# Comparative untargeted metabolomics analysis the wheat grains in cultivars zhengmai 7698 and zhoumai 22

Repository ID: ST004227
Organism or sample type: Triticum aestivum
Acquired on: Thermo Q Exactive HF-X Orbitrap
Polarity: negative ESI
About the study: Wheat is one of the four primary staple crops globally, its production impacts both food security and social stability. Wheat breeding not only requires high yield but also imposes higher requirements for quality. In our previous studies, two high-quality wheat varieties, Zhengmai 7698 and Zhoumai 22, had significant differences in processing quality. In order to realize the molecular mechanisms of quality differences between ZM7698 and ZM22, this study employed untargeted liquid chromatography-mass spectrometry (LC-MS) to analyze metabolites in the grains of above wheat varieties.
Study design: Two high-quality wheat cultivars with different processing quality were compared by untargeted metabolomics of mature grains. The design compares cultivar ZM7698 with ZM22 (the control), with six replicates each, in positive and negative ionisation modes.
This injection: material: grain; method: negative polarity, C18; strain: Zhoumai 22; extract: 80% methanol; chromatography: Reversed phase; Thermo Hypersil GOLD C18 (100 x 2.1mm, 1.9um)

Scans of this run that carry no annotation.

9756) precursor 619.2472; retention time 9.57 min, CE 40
15-50%: 81.0156	214.1832	447.6815	483.2820	599.3412
50-100%: 255.2347	300.9688	301.0128

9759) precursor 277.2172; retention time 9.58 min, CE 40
0-4%: 59.0129	80.9742	192.9906	216.9926	228.9908	233.2299	236.9984	256.9845	259.2091
4-15%: 213.8526
50-100%: 277.2175

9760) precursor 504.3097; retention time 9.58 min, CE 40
0-4%: 152.9953	168.0429	242.0804	300.9672
4-15%: 78.9579	224.0688	301.0105
50-100%: 279.2328	504.3099

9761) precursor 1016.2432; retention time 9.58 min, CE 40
4-15%: 83.9583	392.2500
15-50%: 213.7511	214.8840	301.0249	710.9557
50-100%: 300.9797

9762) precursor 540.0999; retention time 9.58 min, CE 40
0-4%: 152.9961	232.2085	255.2051	301.0209
4-15%: 78.9580	224.0721
15-50%: 300.9788
50-100%: 255.2329	480.3096

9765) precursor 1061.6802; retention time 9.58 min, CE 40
4-15%: 79.4215	80.2724	88.2455	92.5818	130.5235	879.2532
15-50%: 712.3785
50-100%: 300.9815

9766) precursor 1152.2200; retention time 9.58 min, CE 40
4-15%: 94.2738	94.5873	118.2701	120.8844	365.6361
15-50%: 213.4447	301.0016
50-100%: 213.4189

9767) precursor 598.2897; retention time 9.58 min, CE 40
4-15%: 83.9525	152.8191	213.8386	293.0628
15-50%: 213.9792	214.0061	214.0477	214.0770	300.9678	301.0107
50-100%: 102.9558	214.0268

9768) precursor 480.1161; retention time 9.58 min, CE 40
0-4%: 152.9947	168.0424	214.0141
4-15%: 78.9578	224.0690
50-100%: 255.2329

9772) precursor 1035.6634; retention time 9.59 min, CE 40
4-15%: 78.9585	397.9252	402.1867	532.1000	540.3362	713.2621	832.7496
15-50%: 301.0188	713.4076
50-100%: 255.2329	300.9750	480.3104

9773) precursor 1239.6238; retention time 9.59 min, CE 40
4-15%: 212.1761
15-50%: 180.9714	248.9593	300.9676	710.7556
50-100%: 112.9847	301.0098

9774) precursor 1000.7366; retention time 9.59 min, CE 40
4-15%: 166.9820	527.3828
15-50%: 78.9584	301.0063
50-100%: 213.7828	279.2328	1000.7410

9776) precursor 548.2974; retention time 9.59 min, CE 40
0-4%: 76.0415	164.1525	168.0442	188.8426	331.9257
4-15%: 152.9957	224.0720	548.3055
15-50%: 78.9579	300.9685	301.0124
50-100%: 255.2330	480.3099

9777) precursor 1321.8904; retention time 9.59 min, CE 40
4-15%: 143.0940	422.7920	735.8237
15-50%: 255.2321	279.2330	300.9624	480.3108	711.3291	711.4588	766.5479	811.0334
50-100%: 301.0040

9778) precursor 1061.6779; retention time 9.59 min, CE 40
4-15%: 792.5463
15-50%: 712.2855	712.4321
50-100%: 300.9833

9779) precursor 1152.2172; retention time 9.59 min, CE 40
15-50%: 112.9857	221.7407	292.7357	383.9991	712.3988	746.9913	785.0546	790.9564	1107.9458
50-100%: 300.9596	301.0234

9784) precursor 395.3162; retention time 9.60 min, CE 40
0-4%: 102.9474	127.8368	139.1121	146.9372	154.8575	190.9279	209.1907	288.9909	300.9650	327.2851	344.8313	374.9913
4-15%: 155.1437	301.0078
15-50%: 349.3115
50-100%: 395.3173

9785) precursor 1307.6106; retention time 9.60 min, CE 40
4-15%: 142.0567	158.9508	319.3960	1099.0350
15-50%: 180.9715	214.2647	248.9588
50-100%: 112.9845	300.9830

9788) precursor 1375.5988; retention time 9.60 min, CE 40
15-50%: 148.0086	158.9224	204.2260	277.2926	558.5194	947.8004	964.6785
50-100%: 112.9845	248.9604	300.9878

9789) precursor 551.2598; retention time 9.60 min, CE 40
4-15%: 56.9001	78.9583	148.8342	152.9964	407.0242
15-50%: 300.9970
50-100%: 255.2329	483.2723

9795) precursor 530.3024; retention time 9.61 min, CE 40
0-4%: 152.9963	255.2051	301.0067
4-15%: 78.9579	224.0721	305.2506
15-50%: 215.9899
50-100%: 255.2332	480.3100

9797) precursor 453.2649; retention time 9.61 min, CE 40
0-4%: 78.9587	151.0394	165.0565	180.0423	189.0574	203.0739	207.0325	219.0682	233.0453	234.0558	235.0648	316.9525	409.2823
4-15%: 123.0442	135.0443	152.0477	179.0344	180.9723	205.0504	300.9831	425.2711
15-50%: 112.9846	206.0581	248.9606
50-100%: 453.2651

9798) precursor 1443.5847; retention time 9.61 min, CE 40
15-50%: 181.0823	230.9484	301.0211	316.9500	330.1064	393.3123	685.5884	710.8827	825.8397	829.7070
50-100%: 112.9838	248.9592	300.9778

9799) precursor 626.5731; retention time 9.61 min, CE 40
4-15%: 83.0302	115.9202	130.9441	247.1558	529.3747
15-50%: 281.2889	300.9771	327.2954
50-100%: 626.5742

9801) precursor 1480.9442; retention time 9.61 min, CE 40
15-50%: 221.7417	221.7639	255.2342	301.0758	678.7145	717.4177	786.8240	1439.2493	1453.8280
50-100%: 300.9535	301.0140	480.3097

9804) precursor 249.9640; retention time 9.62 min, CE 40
4-15%: 191.1682	206.1642
50-100%: 112.9845	113.9880

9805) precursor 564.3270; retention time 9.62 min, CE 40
0-4%: 90.9384	161.0025	440.3462	529.5862
4-15%: 78.9585	224.0719	253.0966	300.9763	301.0179
15-50%: 281.2501	282.2522
50-100%: 213.7625	279.2332	504.3099

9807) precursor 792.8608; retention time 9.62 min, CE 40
4-15%: 67.9215	71.9843	98.8837	159.1859	160.8713	197.8209	269.9949	306.9528	551.0844
15-50%: 300.9862
50-100%: 213.7831	213.8093

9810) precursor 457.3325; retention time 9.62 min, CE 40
4-15%: 71.0133	79.9821	96.0680	112.9097	227.1443	300.9662	359.0609	406.2923	439.3286
15-50%: 301.0066
50-100%: 214.2620	421.3118	457.3354

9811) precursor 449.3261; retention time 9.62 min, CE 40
0-4%: 108.8972	154.1740	379.7913
15-50%: 300.9788	335.3332	449.3264
50-100%: 381.3382

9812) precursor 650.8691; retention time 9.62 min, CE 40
15-50%: 557.1904
50-100%: 159.0912	201.0719	221.7471	300.9762	301.0168	406.8099

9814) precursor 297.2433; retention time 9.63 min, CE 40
0-4%: 53.0233	74.9781	78.9804	132.9812	160.9767	177.0812	211.0857	213.8054	216.1956	216.2609	225.2231	228.9906	236.9986	256.9858	276.9915
4-15%: 71.0489	149.0085	216.2258	251.2415	264.9883	279.2363
15-50%: 253.2538
50-100%: 297.2437

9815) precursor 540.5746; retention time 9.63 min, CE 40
0-4%: 152.9967	168.0444	255.2040
4-15%: 78.9580	224.0689
50-100%: 255.2330	480.3099

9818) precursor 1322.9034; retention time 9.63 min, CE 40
15-50%: 159.8678	238.0575	255.2329	412.3527	450.0420	497.4693	710.9305	768.3718	768.5532
50-100%: 301.0071	480.3097

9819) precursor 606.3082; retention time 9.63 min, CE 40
4-15%: 125.1457	156.8631
15-50%: 300.9682	301.0115
50-100%: 110.9747

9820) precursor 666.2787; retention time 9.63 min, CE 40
15-50%: 99.9257	102.9560	105.0649	184.0406	323.3359	450.2882
50-100%: 300.9664	301.0113

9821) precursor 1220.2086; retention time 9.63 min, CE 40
4-15%: 378.7027	384.1342
15-50%: 112.9840	401.0913	712.7703	712.9139
50-100%: 300.9730	301.0169

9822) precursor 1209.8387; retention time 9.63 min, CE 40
4-15%: 129.1130	215.0134	249.7637
15-50%: 152.9940	236.7433	255.2329	279.2326	301.0173	710.0733	970.0211
50-100%: 300.9763	714.5076

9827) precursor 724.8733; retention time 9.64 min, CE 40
15-50%: 62.3352	62.3811	64.3871	73.6384	84.8416	217.5365	301.0018	372.0494	615.0204
50-100%: 217.5098

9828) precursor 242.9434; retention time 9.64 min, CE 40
0-4%: 160.9781	174.9309	202.9946
4-15%: 118.9651	215.0273
50-100%: 146.9602	174.9553

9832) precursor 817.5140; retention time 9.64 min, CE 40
15-50%: 80.9646	123.1390	221.7603	495.0088
50-100%: 300.9707	301.0144	709.9973

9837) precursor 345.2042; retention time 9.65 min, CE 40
0-4%: 79.1096	125.0644	228.9925	235.0101	256.9854	285.0015	300.9818	305.0005	324.9957	339.3706
50-100%: 277.2174	345.2046

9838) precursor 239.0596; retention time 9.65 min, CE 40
0-4%: 112.9853	149.0105	190.9940	206.9978	218.9881
4-15%: 74.9894	91.0209	216.1716	223.0047
15-50%: 102.9556
50-100%: 223.0279

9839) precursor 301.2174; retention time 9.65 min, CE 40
0-4%: 97.0119	146.9616	176.9975	240.9914	252.9927	261.0000	281.0061	296.9755
4-15%: 164.9289
50-100%: 301.2175

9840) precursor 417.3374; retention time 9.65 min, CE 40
0-4%: 144.9774	309.0438	396.9969
4-15%: 331.2706	399.3353	415.3286
15-50%: 300.9933
50-100%: 417.3389

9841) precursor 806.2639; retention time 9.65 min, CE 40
4-15%: 108.0819	225.7567	301.0221	356.3932	529.4784
15-50%: 715.0900
50-100%: 300.9812

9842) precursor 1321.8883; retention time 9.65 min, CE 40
4-15%: 99.0656	175.8605	215.0402	1062.6823
15-50%: 279.2313	575.4373	713.5676	713.7081	766.5337	1136.6851	1146.4106
50-100%: 300.9729	301.0167

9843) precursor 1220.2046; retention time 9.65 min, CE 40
4-15%: 166.1055	391.6546	961.2894
15-50%: 112.9842	667.8296	710.4717
50-100%: 300.9930

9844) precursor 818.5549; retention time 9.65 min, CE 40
4-15%: 99.9740	279.2346	302.3722
15-50%: 215.2023	300.9698	301.0063
50-100%: 215.1764

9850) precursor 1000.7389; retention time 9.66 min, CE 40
4-15%: 78.9583	126.8810	172.1147	309.0958	333.3934	421.0504	445.7685	782.8074
15-50%: 300.9817
50-100%: 279.2332	1000.7388

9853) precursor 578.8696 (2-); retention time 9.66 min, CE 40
4-15%: 98.6697	112.8020	123.0887	159.4252	255.2331	280.2393	325.5177	374.9128	791.6628
15-50%: 112.9847	170.9456	214.6483	214.6747	238.9317	293.2536	300.9746	518.3326
50-100%: 102.9557	306.9191
